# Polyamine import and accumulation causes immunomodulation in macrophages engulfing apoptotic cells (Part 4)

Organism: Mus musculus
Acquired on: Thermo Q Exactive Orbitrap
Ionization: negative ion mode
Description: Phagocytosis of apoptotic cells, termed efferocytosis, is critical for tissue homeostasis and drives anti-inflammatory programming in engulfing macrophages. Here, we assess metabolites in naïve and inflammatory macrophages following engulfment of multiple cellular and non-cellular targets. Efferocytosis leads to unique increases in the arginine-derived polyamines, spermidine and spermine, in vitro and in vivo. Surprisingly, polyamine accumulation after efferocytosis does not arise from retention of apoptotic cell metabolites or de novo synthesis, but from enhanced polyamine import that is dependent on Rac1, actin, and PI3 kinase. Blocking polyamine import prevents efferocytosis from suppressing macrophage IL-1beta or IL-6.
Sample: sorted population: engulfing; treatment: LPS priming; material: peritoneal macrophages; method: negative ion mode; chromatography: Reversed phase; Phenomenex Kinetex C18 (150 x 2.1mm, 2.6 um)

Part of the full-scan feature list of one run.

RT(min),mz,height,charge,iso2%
3.53,144.019,1.6e5,-,-
3.53,136.014,1.6e5,-,-
3.53,121.003,1.5e5,-,-
3.53,114.008,6.9e4,-,-
3.53,145.998,5.7e4,-,-
3.53,161.009,5.2e4,-,-
3.53,144.043,5.2e4,-,-
3.53,149.009,4.5e4,-,-
3.53,169.014,3.5e4,-,-
3.53,145.027,3.2e4,-,-
3.53,187.025,3.2e4,-,-
3.53,156.019,2.9e4,-,-
3.53,173.009,2.5e4,-,-
3.53,146.022,2.5e4,-,-
3.53,256.095,1.8e4,-,-
3.53,122.030,1.6e4,-,-
3.53,150.049,1.5e4,-,-
3.53,145.059,1.5e4,-,-
3.54,94.040,7.0e4,-,-
3.54,149.034,3.6e4,-,-
3.54,125.009,2.4e4,-,-
3.54,180.077,1.9e4,-,-
3.54,253.095,1.6e4,-,-
3.54,82.003,1.5e4,-,-
3.54,114.029,1.3e4,-,-
3.55,116.923,3.6e4,-,-
3.55,100.022,2.8e4,-,-
3.55,102.001,2.1e4,-,-
3.55,140.001,1.6e4,-,-
3.55,109.059,1.5e4,-,-
3.57,156.030,7.0e4,-,-
3.57,168.999,2.3e4,-,-
3.57,222.078,1.6e4,-,-
3.57,282.110,1.5e4,-,-
3.57,119.047,1.1e5,-,-
3.57,177.041,5.8e4,-,-
3.57,144.043,5.0e4,-,-
3.57,118.014,2.6e4,-,-
3.57,96.044,1.6e4,-,-
3.57,270.110,1.5e4,-,-
3.57,242.115,1.3e4,-,-
3.58,96.031,5.6e4,-,-
3.58,158.054,4.7e4,-,-
3.58,184.025,3.7e4,-,-
3.58,91.012,3.6e4,-,-
3.59,101.982,8.0e4,-,-
3.59,162.041,5.2e4,-,-
3.59,96.019,4.8e4,-,-
3.59,105.008,4.7e4,-,-
3.59,116.933,4.6e4,-,-
3.59,165.985,2.6e4,-,-
3.59,131.008,2.5e4,-,-
3.59,206.067,2.1e4,-,-
3.59,146.010,1.8e4,-,-
3.59,147.043,1.8e4,-,-
3.59,196.025,1.7e4,-,-
3.59,253.095,1.7e4,-,-
3.59,148.001,1.6e4,-,-
3.59,180.040,4.9e4,-,-
3.59,133.022,2.0e4,-,-
3.59,224.068,1.9e4,-,-
3.59,235.073,1.4e4,-,-
3.59,68.994,1.3e4,-,-
3.60,227.104,5.4e4,-,-
3.60,167.020,3.0e4,-,-
3.60,134.011,1.7e4,-,-
3.60,193.036,1.7e4,-,-
3.60,170.035,1.7e4,-,-
3.60,239.077,1.7e4,-,-
3.60,129.032,3.5e4,-,-
3.60,239.068,1.9e4,-,-
3.60,194.046,1.7e4,-,-
3.60,157.122,1.2e4,-,-
3.61,291.111,1.9e4,-,-
3.61,226.092,1.8e4,-,-
3.61,156.006,1.7e4,-,-
3.61,145.058,1.7e4,-,-
3.61,180.030,1.6e4,-,-
3.61,155.864,1.3e4,-,-
3.62,196.062,8.2e4,-,-
3.62,158.035,8.1e4,-,-
3.62,175.025,6.4e4,-,-
3.62,83.995,5.6e4,-,-
3.62,151.025,4.9e4,-,-
3.62,136.998,4.8e4,-,-
3.62,158.009,3.5e4,-,-
3.62,183.041,2.4e4,-,-
3.62,148.025,2.1e4,-,-
3.62,147.006,1.8e4,-,-
3.62,200.020,1.5e4,-,-
3.62,116.922,4.9e4,-,-
3.62,509.361,1.9e4,-,-
3.63,147.038,2.1e4,-,-
3.63,137.009,2.8e4,-,-
3.63,124.003,2.0e4,-,-
3.63,150.041,1.7e4,-,-
3.63,235.073,1.4e4,-,-
3.63,201.052,1.3e4,-,-
3.63,110.011,1.2e4,-,-
3.64,200.057,6.8e4,-,-
3.64,183.030,3.9e4,-,-
3.64,125.899,2.1e4,-,-
3.64,197.082,1.5e4,-,-
3.65,95.006,1.2e4,-,-
3.65,77.013,4.5e4,-,-
3.65,131.024,2.2e4,-,-
3.65,106.048,1.5e4,-,-
3.65,199.025,1.4e4,-,-
3.65,93.021,1.2e4,-,-
3.66,146.009,1.3e4,-,-
3.66,147.055,1.7e4,-,-
3.67,106.044,7.2e4,-,-
3.67,106.046,3.2e4,-,-
3.67,124.026,2.8e4,-,-
3.67,136.033,2.2e4,-,-
3.67,148.038,1.4e4,-,-
3.67,135.006,1.4e4,-,-
3.67,112.026,1.3e4,-,-
3.67,219.051,1.2e4,-,-
3.68,160.014,6.4e4,-,-
3.68,151.014,3.6e4,-,-
3.68,140.938,1.8e4,-,-
3.68,106.051,1.7e4,-,-
3.68,256.095,1.7e4,-,-
3.68,122.023,1.7e4,-,-
3.68,164.009,2.4e4,-,-
3.68,178.025,2.1e4,-,-
3.68,180.030,2.0e4,-,-
3.68,142.025,1.9e4,-,-
3.68,114.029,1.4e4,-,-
3.70,282.110,2.0e4,-,-
3.70,188.045,1.5e4,-,-
3.70,197.046,1.4e4,-,-
3.71,217.853,2.5e4,-,-
3.71,150.049,1.5e4,-,-
3.72,125.927,2.1e4,-,-
3.72,224.068,1.5e4,-,-
3.73,226.092,1.6e4,-,-
3.73,99.924,7.4e4,-,-
3.73,218.067,2.8e4,-,-
3.73,230.067,2.2e4,-,-
3.73,230.104,2.2e4,-,-
3.73,248.973,2.0e4,-,-
3.73,218.104,1.9e4,-,-
3.74,175.061,1.4e5,1,-
3.74,191.056,1.2e5,-,-
3.74,205.072,1.0e5,-,-
3.74,200.093,8.0e4,-,-
3.74,190.072,8.0e4,-,-
3.74,189.077,7.9e4,-,-
3.74,187.061,7.7e4,-,-
3.74,84.019,6.0e4,-,-
3.74,182.949,3.4e4,-,-
3.74,203.056,3.1e4,-,-
3.74,149.082,2.8e4,-,-
3.74,178.072,2.3e4,-,-
3.74,232.083,2.1e4,-,-
3.74,176.082,1.9e4,-,-
3.74,167.056,1.6e4,-,-
3.75,144.055,1.7e5,-,-
3.75,146.071,1.6e5,-,-
3.75,96.055,1.4e5,-,-
3.75,161.082,1.2e5,-,-
3.75,165.077,1.1e5,-,-
3.75,162.066,1.0e5,-,-
3.75,164.045,9.9e4,-,-
3.75,177.077,9.8e4,-,-
3.75,185.082,6.0e4,-,-
3.75,179.056,5.1e4,-,-
3.75,112.050,4.8e4,-,-
3.75,519.390,4.1e4,-,-
3.75,158.071,4.0e4,-,-
3.75,201.077,3.0e4,-,-
3.75,205.965,2.7e4,-,-
3.75,256.846,2.5e4,-,-
3.75,139.061,2.5e4,-,-
3.75,141.922,2.1e4,-,-
3.75,182.056,2.0e4,-,-
3.75,351.202,1.8e4,-,-
3.75,207.088,1.8e4,-,-
3.75,131.060,1.8e4,-,-
3.75,244.083,1.8e4,-,-
3.75,129.044,1.6e4,-,-
3.75,134.071,1.6e5,-,-
3.75,67.029,1.3e5,-,-
3.75,107.037,1.2e5,-,-
3.75,804.576,9.1e4,1,-
3.75,81.044,8.7e4,-,-
3.75,165.018,8.0e4,-,-
3.75,92.926,7.0e4,-,-
3.75,174.886,5.9e4,-,-
3.75,830.591,4.9e4,1,-
3.75,130.956,4.6e4,-,-
3.75,164.082,4.2e4,-,-
3.75,191.093,3.0e4,-,-
3.75,275.054,2.8e4,-,-
3.75,126.066,2.5e4,-,-
3.75,190.061,2.0e4,-,-
3.76,818.591,1.8e5,1,16
3.76,102.955,1.7e5,-,-
